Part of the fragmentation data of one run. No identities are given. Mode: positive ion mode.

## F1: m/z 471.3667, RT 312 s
81.0648 11
109.0984 9
133.0865 11
135.1134 16
167.1333 10
201.1613 13
217.1649 11
245.1463 9
249.2300 10
263.2019 11
315.1367 14
331.1967 12
357.3155 10
367.3356 12
408.3328 9
411.2624 9
423.3206 24
425.3392 9
434.3787 9
451.3130 10
451.3735 11
453.3371 36
454.3372 10
468.3318 9
469.2626 13
469.3289 26
469.3603 24
471.3643 999

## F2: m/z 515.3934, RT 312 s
131.0815 8
132.0866 10
137.0688 8
183.0989 10
184.0977 10
189.1293 8
201.1600 8
219.2146 10
249.1545 8
281.2464 40
285.1358 8
312.2404 9
371.2486 13
373.9412 10
396.2953 8
397.2761 51
398.2656 14
415.2936 12
455.3144 16
456.3201 9
477.2916 9
477.4006 8
485.2986 8
496.4276 8
512.3011 10
512.8145 13
513.3535 194
515.3912 999

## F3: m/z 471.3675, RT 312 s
143.1080 9
160.1188 12
169.0783 9
173.1286 11
184.1985 10
185.1288 10
205.1566 18
207.1703 10
213.0698 10
219.1763 11
231.0203 11
237.1738 16
261.2164 11
281.2445 25
311.2087 10
331.2586 11
355.2174 9
356.2284 9
361.1653 11
391.3282 10
409.1943 9
423.3250 20
453.3310 34
455.3127 14
455.3571 19
469.3016 31
469.3443 22
471.3664 999

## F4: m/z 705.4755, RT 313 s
89.0559 15
99.0696 11
123.0380 11
124.0841 13
134.0945 9
175.1344 14
233.1743 37
239.1627 11
259.1995 12
284.2731 10
337.1056 34
365.1381 98
366.1410 47
405.2540 16
449.2438 21
469.3491 11
469.4414 10
515.3172 10
658.5925 10
668.6947 10
689.8463 12
701.4393 10
701.4818 16
701.9510 22
702.4315 20
702.4822 42
703.4689 69
705.4763 999

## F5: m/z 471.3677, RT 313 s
111.0781 10
142.9350 13
153.1305 10
157.0070 17
163.1497 9
192.1425 12
195.1264 10
199.1413 10
201.1661 12
205.1601 16
231.0145 11
233.1166 9
259.2370 11
273.1837 11
278.2276 11
281.2489 35
317.1454 13
320.2229 11
326.2103 10
353.2475 25
433.3277 11
437.3435 61
438.3489 11
455.3524 52
457.3371 14
457.3937 12
469.3473 44
471.3661 999

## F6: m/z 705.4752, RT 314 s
117.0906 23
133.0853 21
135.0995 15
137.1046 13
144.0772 13
167.0517 13
175.1290 19
210.1286 18
284.3309 16
305.2600 13
307.9778 18
314.6941 15
336.2561 13
344.7541 19
365.1378 115
366.1411 27
390.2046 29
547.3579 15
583.0343 16
593.1386 14
671.3701 13
698.4810 18
701.4763 32
702.4323 36
702.4929 98
703.4221 36
703.4715 27
705.4752 999

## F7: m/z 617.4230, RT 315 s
133.0827 18
212.9147 14
245.9366 24
247.9321 21
248.9159 16
269.9399 15
274.9316 22
287.9541 15
289.9434 36
292.9258 17
311.9416 28
331.9509 46
349.9665 25
351.9574 17
371.9674 26
373.9680 21
393.9693 46
395.9647 16
413.9727 27
455.9902 50
475.9895 45
477.9880 49
540.0061 162
558.0211 51
613.8864 40
614.4176 75
615.4318 49
617.4243 999

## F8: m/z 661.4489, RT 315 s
89.0562 25
150.0974 12
173.0931 13
177.1138 25
199.1199 20
210.1117 12
213.7858 13
254.1384 11
259.0903 11
266.1643 10
284.2635 12
291.1936 11
300.2312 11
309.2815 18
337.1087 49
338.1077 30
377.7413 14
485.3369 12
496.8235 12
515.2551 12
548.3273 13
648.4875 13
657.9002 25
658.3774 11
658.4626 113
658.9172 17
659.4643 98
661.4498 999

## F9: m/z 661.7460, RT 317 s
89.0565 72
133.0834 37
144.0774 54
166.0948 39
175.1019 40
188.1026 65
236.1416 34
239.0152 29
243.1387 37
250.8040 30
279.8224 60
291.1942 37
309.1740 40
309.2680 55
335.2231 32
337.1037 49
421.2538 32
449.2840 44
495.2717 31
601.3321 42
646.7261 44
658.4561 197
659.2865 32
659.4468 161
659.7579 109
660.0928 174
660.1423 52
661.7438 999

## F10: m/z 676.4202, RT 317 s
89.0564 48
124.0798 52
133.0876 52
177.1058 43
191.7690 41
199.1207 63
210.1157 81
250.8104 44
269.0709 41
322.2511 44
337.1046 342
349.0436 40
365.1353 836
366.1410 77
377.2159 46
419.2209 45
447.3686 42
485.2792 45
512.4360 146
514.4144 97
515.4009 41
646.4119 44
668.7587 48
673.4236 48
673.4799 127
674.4276 115
674.7674 67
676.4191 999

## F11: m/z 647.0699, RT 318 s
89.0561 41
118.0839 20
133.0873 28
155.0978 22
166.0860 50
167.0830 28
210.1158 31
221.1380 25
254.1411 37
281.1414 25
322.2463 34
337.1071 302
413.2831 22
419.2170 21
579.3237 20
623.3251 20
639.3975 30
639.7546 27
640.0928 20
643.4379 302
643.9191 24
644.4407 241
644.8974 31
645.0801 94
645.4428 85
647.0674 999

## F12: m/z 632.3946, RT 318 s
89.0554 27
133.0831 99
144.0764 62
166.0884 27
177.1118 49
188.1033 37
199.1219 20
210.1172 59
215.1296 28
232.1299 28
254.1381 20
289.1683 24
337.0366 20
581.2336 40
581.9125 28
589.0377 24
624.7379 23
625.0683 63
629.4174 42
629.4584 60
630.4194 83
630.4767 22
630.7502 45
632.3942 999

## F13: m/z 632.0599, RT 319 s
89.0563 30
117.0903 25
127.1457 24
133.0855 45
144.0782 69
155.0965 32
166.0904 44
177.1158 27
191.7695 25
221.1404 38
233.1734 33
279.2162 24
322.2393 39
323.8374 27
359.2065 24
365.1396 24
410.2970 31
550.3160 26
551.2998 30
624.7275 38
629.3331 24
629.4214 116
629.4611 68
630.4142 130
632.0582 999

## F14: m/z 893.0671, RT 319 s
89.0553 12
117.0887 10
131.0670 9
133.0825 25
144.0711 9
146.1110 8
177.1118 17
188.1030 13
221.1432 9
254.1472 13
297.9315 7
357.3342 15
369.3841 10
475.2579 7
601.3096 9
818.5330 10
870.5518 8
881.5912 11
882.5743 7
885.4128 7
888.6095 10
889.5600 14
890.0873 82
890.5900 106
890.6920 10
890.9031 7
891.0903 76
893.0649 999

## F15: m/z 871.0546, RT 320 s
89.0552 8
133.0793 15
144.0747 11
155.0996 7
177.1133 20
225.2569 8
265.1614 6
300.2333 10
331.1696 7
377.2154 11
421.2375 10
487.3380 8
559.2854 29
728.4205 7
849.5193 8
860.0886 8
867.5843 7
868.0746 71
868.5715 111
868.9838 7
869.0822 58
869.5009 11
871.0521 999

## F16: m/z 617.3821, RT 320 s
89.0557 87
133.0858 33
177.1112 38
221.1329 35
232.1315 30
232.9207 33
269.9307 31
287.9409 38
309.1834 42
309.2708 43
309.9553 42
329.9565 52
344.2524 33
344.7578 30
366.2679 36
393.9705 75
415.9713 41
431.1008 29
455.9859 33
476.0020 41
477.9929 65
540.0068 222
558.0164 73
594.3114 34
614.4323 93
615.4222 173
615.7382 85
617.3806 999

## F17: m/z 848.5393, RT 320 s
89.0543 7
133.0832 13
144.0761 6
177.1080 9
210.1198 6
221.1407 6
265.1704 7
313.3094 6
837.5554 6
838.0534 7
845.5303 9
845.5657 10
846.0596 121
846.5622 125
848.5378 999

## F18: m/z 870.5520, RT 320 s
89.0561 11
133.0841 22
144.0755 7
153.1331 6
166.0892 9
177.1096 20
188.1006 10
210.1163 7
232.1329 14
265.1567 6
283.2556 13
300.2281 11
333.1894 10
334.1935 6
344.2633 6
369.2974 6
427.3069 9
457.3579 6
559.2890 36
560.2983 6
832.4757 7
837.5425 9
859.5585 8
867.5294 10
867.5800 11
868.0742 95
868.5747 127
870.5515 999

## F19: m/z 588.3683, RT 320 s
89.0559 37
117.0826 23
133.0833 49
144.0762 65
166.0879 33
177.1077 52
178.1120 17
188.1035 44
210.1164 51
232.1271 43
265.1474 22
300.2279 26
322.2330 26
333.1900 23
411.3659 69
412.3667 19
421.2364 26
482.2717 17
507.2767 21
580.7021 22
581.0469 27
585.3989 30
585.4402 34
586.3764 79
586.7054 40
588.3666 999

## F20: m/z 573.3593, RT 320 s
89.0557 44
115.0723 12
117.0880 19
133.0832 75
144.0744 13
146.0885 15
166.0877 40
177.1109 37
185.1149 11
188.1017 20
210.1243 18
221.1372 16
254.1431 30
300.2307 15
322.2316 12
333.1909 12
340.2328 11
377.2249 12
491.2895 17
566.3666 16
570.4070 29
571.2454 26
571.3543 27
571.3940 38
571.6890 24
573.3560 999

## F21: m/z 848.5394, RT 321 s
87.0400 7
89.0539 10
133.0844 26
166.0882 10
177.1119 19
188.1021 18
221.1375 21
232.1277 11
275.1516 6
283.2607 7
284.2667 9
421.2402 5
804.5110 7
815.5293 8
816.0321 8
827.0240 7
844.5862 6
845.5541 11
846.0618 89
846.5615 107
848.5394 999

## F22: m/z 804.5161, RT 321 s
89.0555 15
133.0847 23
155.0972 5
166.0885 8
177.1129 17
188.1003 5
199.1216 5
221.1452 6
265.1633 7
287.1789 5
313.3122 5
357.3419 6
793.5165 7
794.0140 7
801.0692 6
801.4777 6
801.5385 5
802.0331 97
802.5361 126
804.5120 999

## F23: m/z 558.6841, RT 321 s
85.0959 18
89.0547 34
117.0864 22
133.0855 38
144.0704 33
146.0918 21
155.0984 26
166.0880 69
168.1055 15
177.1121 75
188.1030 48
221.1390 18
232.1273 20
254.1442 17
371.2512 15
377.2225 17
388.2782 15
555.3896 84
556.3928 51
556.6766 36
557.0296 52
558.6826 999

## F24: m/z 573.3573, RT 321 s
81.0277 21
87.0405 21
89.0567 83
115.0747 32
117.0864 24
133.0834 66
144.0747 47
166.0881 47
177.1133 54
185.1161 25
188.1015 56
210.1177 21
256.2138 21
309.2832 40
322.2457 41
337.1034 31
377.2360 28
395.3722 23
491.2876 32
524.4801 19
557.4503 38
559.3451 20
570.4050 52
571.3471 53
571.3905 62
571.4454 26
571.6967 48
573.3600 999

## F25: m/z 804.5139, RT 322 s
89.0569 10
133.0826 26
144.0743 6
177.1114 12
210.1158 5
221.1377 6
243.1518 5
283.2613 7
377.2103 5
793.5177 8
794.0212 8
794.5302 7
801.5438 8
802.0343 138
802.5390 136
804.5131 999

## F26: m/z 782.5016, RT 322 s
89.0557 19
133.0844 21
166.0935 6
177.1092 16
188.1031 11
199.1279 6
221.1358 7
243.1486 6
283.2592 9
357.3363 5
771.5069 11
772.0086 6
780.0224 96
780.5223 94
782.5000 999

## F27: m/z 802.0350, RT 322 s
89.0553 117
133.0841 221
144.0773 55
166.0859 100
177.1111 284
188.1003 41
210.1166 78
221.1386 42
232.1289 90
252.1630 39
265.1647 55
283.2657 71
300.2267 98
313.3114 49
322.2474 40
333.1911 64
366.2633 38
487.3267 44
760.9830 40
771.5123 70
791.0179 38
793.5149 52
794.0126 58
794.5208 89
799.5499 97
799.5811 114
800.0540 100
802.0341 999

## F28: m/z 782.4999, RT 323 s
89.0545 11
133.0833 23
166.0866 8
177.1118 27
188.1017 13
221.1387 7
254.1396 8
322.2448 6
749.9938 11
750.4931 5
771.5125 6
772.0175 15
772.5155 12
779.5486 16
780.0206 103
780.5258 117
780.9732 5
782.5000 999

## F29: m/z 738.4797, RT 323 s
89.0562 21
102.0628 6
124.0761 7
131.0657 6
133.0840 50
146.0949 5
155.0975 8
166.0886 7
177.1098 29
178.1139 5
188.1020 13
199.1218 9
221.1383 18
232.1291 5
243.1503 9
265.1645 7
283.2645 8
309.1868 6
377.2122 7
727.4812 8
728.4918 6
735.5178 9
735.9944 92
736.4988 61
738.4731 999

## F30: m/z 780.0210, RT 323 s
89.0562 139
131.0662 93
133.0829 76
144.0719 66
166.0880 138
177.1125 195
188.1000 105
221.1374 98
232.1320 57
243.1502 72
333.1920 48
357.3233 53
366.2712 61
738.4921 48
747.5244 48
749.4835 138
750.0002 102
750.9893 53
769.0295 48
769.5213 53
771.5016 122
772.0044 88
772.5172 75
776.5137 101
777.5399 134
778.0263 78
778.4935 45
780.0256 999

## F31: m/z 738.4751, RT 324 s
89.0554 11
133.0839 34
155.0971 5
166.0879 5
177.1108 22
188.1011 6
221.1380 12
243.1492 5
313.3109 8
727.4802 10
727.9849 14
735.5226 8
735.9963 111
736.4981 93
738.4737 999

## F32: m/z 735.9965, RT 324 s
85.0961 53
89.0562 197
133.0829 293
144.0788 63
155.0981 48
166.0889 116
177.1113 275
178.1144 47
188.1010 90
199.1244 55
210.1160 81
221.1357 155
225.2582 42
232.1280 49
265.1637 74
313.3079 59
322.2415 53
333.1937 60
377.2133 43
705.4651 53
705.9657 45
727.4851 152
727.9824 130
728.4963 77
733.4560 48
733.5179 102
734.0194 43
735.9935 999

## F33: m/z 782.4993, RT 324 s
89.0555 16
133.0819 29
144.0756 20
188.1013 12
210.1160 10
221.1479 9
313.3149 8
322.2412 12
337.1063 12
344.2595 11
365.1384 11
457.3062 9
694.4467 11
694.9474 17
716.4589 13
716.9672 19
738.4802 17
738.9828 10
749.4695 10
749.9967 9
750.5045 12
772.5132 10
779.4140 9
779.5490 399
780.0297 103
780.4153 18
780.5511 193
782.4987 999

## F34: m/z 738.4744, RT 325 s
89.0553 16
117.0887 5
133.0841 25
144.0732 9
166.0895 13
177.1117 14
188.1029 10
221.1381 9
232.1335 7
322.7448 6
344.2537 12
377.2093 5
705.4675 6
705.9688 7
727.4778 7
727.9819 7
735.4002 5
735.5207 119
735.9957 84
736.3948 6
736.5062 90
736.8909 5
738.4737 999

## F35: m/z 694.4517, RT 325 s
89.0559 29
117.0885 6
133.0839 29
144.0756 7
166.0903 7
177.1106 30
188.1027 6
199.1247 7
210.1170 8
221.1391 13
232.1311 7
265.1636 8
287.1802 5
313.3076 6
357.3381 7
377.2140 6
683.4571 12
683.9594 8
691.3661 16
691.4935 19
691.9713 67
692.3696 9
692.4721 66
694.4481 999

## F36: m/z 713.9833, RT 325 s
89.0554 148
117.0900 94
131.0683 52
133.0834 339
144.0757 44
155.0990 73
166.0896 154
177.1102 234
188.1046 65
210.1162 46
221.1387 86
276.1552 62
283.2628 46
313.3146 60
344.2537 53
377.2144 60
421.2424 53
683.9570 43
705.4734 81
705.9721 125
711.4997 117
712.0072 67
713.9839 999

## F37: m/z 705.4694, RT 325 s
87.0409 172
89.0555 502
117.0863 160
133.0836 695
144.0752 235
166.0902 354
177.1120 484
188.1031 389
210.1162 140
221.1405 230
232.1298 310
254.1425 320
276.1570 231
298.1737 154
322.2426 219
333.1966 156
344.2491 147
357.3334 182
365.1352 282
377.2138 180
421.2433 134
672.9145 153
672.9505 142
702.4318 999
702.9391 868
703.4340 380
703.9401 138
705.4659 407

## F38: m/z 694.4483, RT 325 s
89.0541 14
133.0830 20
144.0748 8
177.1114 16
188.1027 7
199.1212 7
221.1381 11
232.1308 5
313.3090 7
683.4581 17
683.9609 12
684.4576 6
691.3658 32
691.4999 48
691.9697 130
692.3662 11
692.4734 89
694.4473 999

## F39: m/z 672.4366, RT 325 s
89.0556 27
124.0770 6
133.0840 36
144.0750 7
155.0985 10
166.0884 6
177.1122 30
188.1043 9
199.1284 6
210.1144 7
221.1379 19
232.1328 5
265.1632 6
589.4289 12
661.4407 14
661.9417 8
669.9572 57
670.4595 48
672.4342 999

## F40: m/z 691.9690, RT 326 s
85.0965 54
89.0556 208
97.0990 45
131.0701 43
133.0836 268
144.0743 75
155.0977 54
166.0870 94
177.1102 182
188.1025 139
210.1180 46
221.1386 128
232.1309 54
254.1437 47
265.1639 47
313.3109 47
333.1897 41
377.2193 67
571.4203 49
680.9716 43
681.4768 41
683.4612 121
683.9608 134
684.4619 66
689.4833 90
689.9940 38
691.9713 999

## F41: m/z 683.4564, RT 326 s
87.0421 121
89.0564 637
133.0836 593
144.0772 217
166.0876 383
177.1109 493
188.1015 355
210.1146 383
221.1379 191
232.1298 230
254.1436 265
265.1727 149
276.1577 114
298.1649 124
313.3122 170
337.1049 149
342.1938 113
357.3348 143
365.1388 189
366.2722 180
377.2127 141
388.2862 130
650.9286 229
680.4249 999
680.9258 680
681.4230 491
681.9241 259
683.4531 448

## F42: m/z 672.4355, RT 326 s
89.0563 15
133.0835 24
155.0984 7
166.0897 7
177.1113 24
188.1035 7
199.1241 6
210.1172 7
221.1381 10
243.1507 5
265.1622 6
589.4299 15
590.4305 7
639.9351 5
661.4426 18
661.9440 13
669.9556 90
670.4574 69
672.4345 999

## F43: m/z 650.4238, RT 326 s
89.0558 18
117.0870 5
133.0832 32
144.0744 5
155.0974 10
166.0876 7
177.1104 28
188.1021 11
199.1244 7
221.1357 12
243.1528 6
265.1647 9
337.1051 30
527.3073 6
639.4330 13
639.9376 10
647.3412 131
647.4698 64
647.9453 49
648.3467 51
648.4535 51
650.4214 999

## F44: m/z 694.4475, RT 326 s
89.0570 12
133.0842 25
144.0755 8
166.0870 12
177.1118 13
188.1008 8
210.1161 9
221.1381 8
225.2611 5
232.1295 8
254.1419 7
265.1689 5
309.1915 5
313.3080 6
571.4156 5
661.4417 9
661.9476 13
683.4617 12
683.9641 10
691.3677 187
691.4987 151
691.9702 96
692.3709 73
692.4893 86
694.4476 999

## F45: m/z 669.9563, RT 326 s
89.0544 152
117.0891 85
133.0832 399
134.0867 55
144.0756 158
166.0896 161
177.1097 379
188.1012 146
199.1272 106
221.1380 104
232.1282 50
243.1504 77
254.1457 54
276.1538 81
300.2305 72
313.3116 60
322.2427 58
377.2152 76
549.3179 69
589.4271 488
590.4361 127
639.9245 94
661.4354 128
661.9464 158
662.4512 71
667.4735 124
667.9892 51
669.9559 999

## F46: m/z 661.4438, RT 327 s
85.0965 120
89.0555 525
133.0844 763
144.0759 312
166.0871 410
177.1116 468
188.1044 238
199.1238 119
210.1161 285
221.1365 137
232.1294 405
254.1457 308
298.1674 159
300.2272 185
322.2415 120
344.2582 136
366.2735 150
377.2176 226
546.8400 119
549.3224 153
628.4127 134
628.9291 147
657.9103 167
658.4078 999
658.9077 691
659.4107 277
659.9143 174
661.4456 339

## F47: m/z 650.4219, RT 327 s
89.0562 18
133.0831 23
155.0970 6
166.0897 9
177.1118 17
188.1043 7
199.1259 6
210.1158 7
221.1386 11
232.1287 6
337.1056 15
639.4327 19
639.9311 15
647.3414 78
647.4715 101
647.9435 88
648.3433 32
648.4535 70
650.4217 999

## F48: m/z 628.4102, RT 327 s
89.0548 18
133.0839 26
144.0751 7
155.0978 7
166.0874 10
177.1111 31
188.1030 9
199.1256 7
221.1395 10
243.1511 5
545.4031 27
546.4083 9
617.4146 15
617.9184 13
625.9284 40
626.4309 29
628.4089 999

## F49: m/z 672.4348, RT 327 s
89.0569 18
117.0897 7
133.0848 23
144.0751 9
166.0887 17
177.1115 17
188.1013 8
210.1152 12
221.1364 9
232.1319 6
254.1431 10
276.1552 6
333.1847 6
366.2662 5
560.3375 5
589.4260 58
590.4336 16
628.9109 5
639.4369 10
661.4465 17
661.9515 11
669.4489 5
669.9572 98
670.3955 5
670.4583 61
672.4348 999

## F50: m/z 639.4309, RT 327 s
85.0957 165
89.0557 670
117.0849 158
133.0842 715
144.0756 356
166.0866 340
177.1112 512
188.1008 323
210.1177 457
221.1386 412
232.1276 566
254.1434 469
276.1531 325
298.1703 189
300.2250 344
322.2403 226
333.1879 284
357.3413 161
366.2752 335
377.2191 391
421.2509 162
527.3041 222
606.8917 240
635.8895 231
636.3977 999
636.8954 855
637.3991 726
639.4379 506

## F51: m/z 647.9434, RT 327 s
89.0555 247
133.0838 345
144.0754 169
155.0991 68
166.0892 175
177.1083 251
188.1030 170
199.1245 76
210.1152 139
221.1386 212
232.1309 110
243.1539 70
276.1551 72
289.1607 61
337.1060 521
344.2495 62
377.2151 95
527.3927 85
567.4472 102
617.4224 89
639.4268 256
639.9348 71
640.4360 77
645.4623 96
645.9716 83
647.9418 999

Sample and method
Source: Homo sapiens
MS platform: maXis
Clinical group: healthy
Material: skin
Project: DrugMetabolism
